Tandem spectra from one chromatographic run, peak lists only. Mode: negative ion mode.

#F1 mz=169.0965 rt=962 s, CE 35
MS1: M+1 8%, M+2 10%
peak_list = [(71.0121,0.05),(123.0906,0.05),(125.0956,0.05),(169.0967,1.00)]

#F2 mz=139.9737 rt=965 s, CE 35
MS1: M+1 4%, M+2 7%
peak_list = [(60.9916,1.00),(65.0877,0.37),(68.9222,0.34),(73.0279,0.38),(95.9839,0.97),(98.1136,0.39),(113.9330,0.92)]

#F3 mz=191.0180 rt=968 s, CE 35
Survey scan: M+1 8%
peak_list = [(70.0152,0.07),(73.8773,0.07),(78.9574,0.16),(85.0277,0.30),(87.0073,0.49),(111.0071,1.00),(134.9142,0.11)]

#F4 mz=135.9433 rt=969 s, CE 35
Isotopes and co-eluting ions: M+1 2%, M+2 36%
peak_list = [(52.9444,0.02),(109.9403,1.00),(110.9902,0.02),(135.9434,0.62)]

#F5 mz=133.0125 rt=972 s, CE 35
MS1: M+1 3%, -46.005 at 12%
peak_list = [(71.0122,0.42),(72.9914,0.07),(115.0020,1.00),(126.9997,0.03),(133.0126,0.38)]

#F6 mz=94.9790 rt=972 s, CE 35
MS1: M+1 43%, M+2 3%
peak_list = [(76.9684,1.00),(94.9790,0.42)]

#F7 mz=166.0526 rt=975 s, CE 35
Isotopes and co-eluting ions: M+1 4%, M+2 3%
peak_list = [(79.9557,0.35),(80.9635,0.03),(166.0526,1.00)]

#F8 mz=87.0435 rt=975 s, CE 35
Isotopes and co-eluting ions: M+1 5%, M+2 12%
peak_list = [(53.3945,0.05),(54.0937,0.05),(60.5244,0.06),(87.0435,1.00)]

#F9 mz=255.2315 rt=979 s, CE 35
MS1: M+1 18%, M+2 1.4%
peak_list = [(72.0808,0.02),(87.9726,0.02),(95.0124,0.02),(172.9151,0.05),(223.8447,0.02),(224.2160,0.01),(255.2317,1.00)]

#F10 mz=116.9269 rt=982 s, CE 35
peak_list = [(60.9916,0.06),(72.9682,0.02),(73.0279,0.02),(90.9697,0.01),(99.9241,0.19),(116.9268,1.00)]

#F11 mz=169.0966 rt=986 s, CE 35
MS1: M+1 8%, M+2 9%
peak_list = [(71.0124,0.07),(99.9512,0.03),(125.0951,0.05),(140.0690,0.04),(169.0967,1.00)]

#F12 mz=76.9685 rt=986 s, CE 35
peak_list = [(58.9704,0.02),(59.9656,0.01),(76.9684,1.00)]

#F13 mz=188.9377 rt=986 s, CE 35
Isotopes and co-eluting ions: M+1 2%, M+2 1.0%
peak_list = [(54.0171,0.01),(56.9943,0.38),(59.9838,0.09),(59.9862,0.01),(82.9733,0.06),(114.9632,0.40),(125.0971,0.01),(188.9377,1.00)]

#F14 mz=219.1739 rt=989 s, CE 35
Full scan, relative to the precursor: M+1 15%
peak_list = [(58.0888,0.01),(59.0328,0.01),(160.1474,0.01),(166.0220,0.01),(168.8152,0.01),(174.9470,0.01),(219.1740,1.00)]

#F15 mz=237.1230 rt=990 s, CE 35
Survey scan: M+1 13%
peak_list = [(65.0136,0.04),(99.8848,0.04),(144.0899,0.03),(193.1331,0.11),(237.1232,1.00)]

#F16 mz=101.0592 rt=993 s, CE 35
peak_list = [(56.9943,0.17),(60.9915,0.10),(71.0122,0.04),(74.9921,0.19),(87.9607,0.02),(101.0591,1.00)]

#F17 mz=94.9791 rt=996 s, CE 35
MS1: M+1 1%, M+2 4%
peak_list = [(76.9684,1.00),(94.9790,0.48)]

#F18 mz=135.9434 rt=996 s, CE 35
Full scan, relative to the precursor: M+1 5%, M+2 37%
peak_list = [(91.9297,0.03),(104.0211,0.03),(109.9404,1.00),(135.9434,0.82)]

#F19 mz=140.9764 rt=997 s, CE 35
peak_list = [(56.9944,0.06),(60.9916,0.03),(74.9923,1.00),(117.0389,0.03),(122.9660,0.05)]

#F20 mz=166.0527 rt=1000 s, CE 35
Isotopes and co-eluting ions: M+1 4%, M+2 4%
peak_list = [(79.9557,0.35),(80.9636,0.02),(166.0527,1.00)]

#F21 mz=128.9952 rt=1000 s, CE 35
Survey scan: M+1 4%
peak_list = [(58.9923,0.64),(68.9941,0.57),(85.0278,0.05),(128.9953,1.00)]

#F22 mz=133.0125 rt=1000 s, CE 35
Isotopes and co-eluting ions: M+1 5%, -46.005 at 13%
peak_list = [(71.0123,0.40),(72.9915,0.14),(89.0227,0.08),(115.0020,1.00),(133.0123,0.36)]

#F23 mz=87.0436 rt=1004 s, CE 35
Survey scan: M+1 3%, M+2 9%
peak_list = [(58.6921,0.04),(59.9767,0.04),(87.0435,1.00)]

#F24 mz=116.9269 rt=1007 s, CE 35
peak_list = [(73.0278,0.01),(90.9700,0.01),(99.9241,0.21),(116.9268,1.00)]

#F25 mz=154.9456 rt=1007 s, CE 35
peak_list = [(136.9472,0.04),(152.1055,0.03),(154.9455,1.00)]

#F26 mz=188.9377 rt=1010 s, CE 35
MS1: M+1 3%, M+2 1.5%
peak_list = [(56.9943,0.43),(59.9837,0.10),(65.9511,0.02),(68.0515,0.02),(82.9733,0.09),(99.0409,0.05),(114.9631,0.42),(145.1258,0.02),(148.9594,0.04),(156.0345,0.02),(188.9376,1.00)]

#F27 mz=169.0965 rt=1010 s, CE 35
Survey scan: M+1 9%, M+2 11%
peak_list = [(71.0120,0.06),(89.9687,0.03),(125.0950,0.04),(169.0967,1.00)]

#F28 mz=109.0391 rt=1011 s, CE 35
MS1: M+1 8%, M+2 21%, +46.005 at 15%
peak_list = [(51.4359,0.58),(54.4347,1.00),(56.0388,0.74),(67.0172,0.69),(70.2241,0.69),(79.2533,0.72),(84.4654,0.75)]

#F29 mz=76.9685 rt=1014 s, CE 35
peak_list = [(58.9705,0.02),(76.9684,1.00)]

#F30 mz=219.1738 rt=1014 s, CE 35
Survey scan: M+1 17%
peak_list = [(56.0486,0.01),(82.9747,0.01),(103.8588,0.01),(219.1740,1.00)]

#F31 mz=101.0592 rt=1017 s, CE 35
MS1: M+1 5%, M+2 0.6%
peak_list = [(54.0762,0.01),(56.9943,0.14),(59.0123,0.02),(60.9916,0.09),(71.0123,0.03),(74.9923,0.21),(92.8673,0.02),(101.0592,1.00)]

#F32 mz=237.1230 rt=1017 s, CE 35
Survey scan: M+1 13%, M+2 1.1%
peak_list = [(64.0378,0.03),(79.0908,0.04),(174.0394,0.04),(193.1331,0.16),(237.1232,1.00)]

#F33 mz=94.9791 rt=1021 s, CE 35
peak_list = [(76.9685,1.00),(94.9791,0.51)]

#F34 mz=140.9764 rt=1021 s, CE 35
peak_list = [(56.9940,0.09),(60.9914,0.04),(65.0033,0.02),(74.9922,1.00),(96.9863,0.03),(106.1126,0.02),(122.9657,0.05)]

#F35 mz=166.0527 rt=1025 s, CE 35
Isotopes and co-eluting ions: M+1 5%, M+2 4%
peak_list = [(79.9557,0.34),(80.9636,0.03),(166.0526,1.00)]

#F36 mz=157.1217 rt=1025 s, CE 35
peak_list = [(74.9922,0.04),(90.9698,1.00),(94.9915,0.07),(102.0626,0.02),(103.0567,0.03),(113.0591,0.11),(116.9271,0.04),(133.0161,0.04),(134.9711,0.04),(157.1217,0.63)]

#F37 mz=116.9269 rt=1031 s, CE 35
peak_list = [(73.0279,0.01),(90.9696,0.01),(99.9241,0.21),(116.9268,1.00)]

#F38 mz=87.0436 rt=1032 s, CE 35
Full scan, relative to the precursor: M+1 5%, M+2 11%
peak_list = [(55.7199,0.04),(87.0435,1.00)]

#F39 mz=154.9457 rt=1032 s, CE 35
peak_list = [(66.9680,0.02),(76.9689,0.03),(85.1132,0.02),(136.9474,0.07),(142.0672,0.03),(144.1717,0.03),(154.9456,1.00)]

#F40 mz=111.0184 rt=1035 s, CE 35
peak_list = [(66.0032,0.19),(72.9591,0.17),(111.0183,1.00)]

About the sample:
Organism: Homo sapiens
Mass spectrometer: Thermo Q Exactive Orbitrap
Time: day 3
Material: primary NK cells from blood
Treatment: IL-2 and IL-15 stimulation
Study: Primary human and mouse NK cell metabolomics
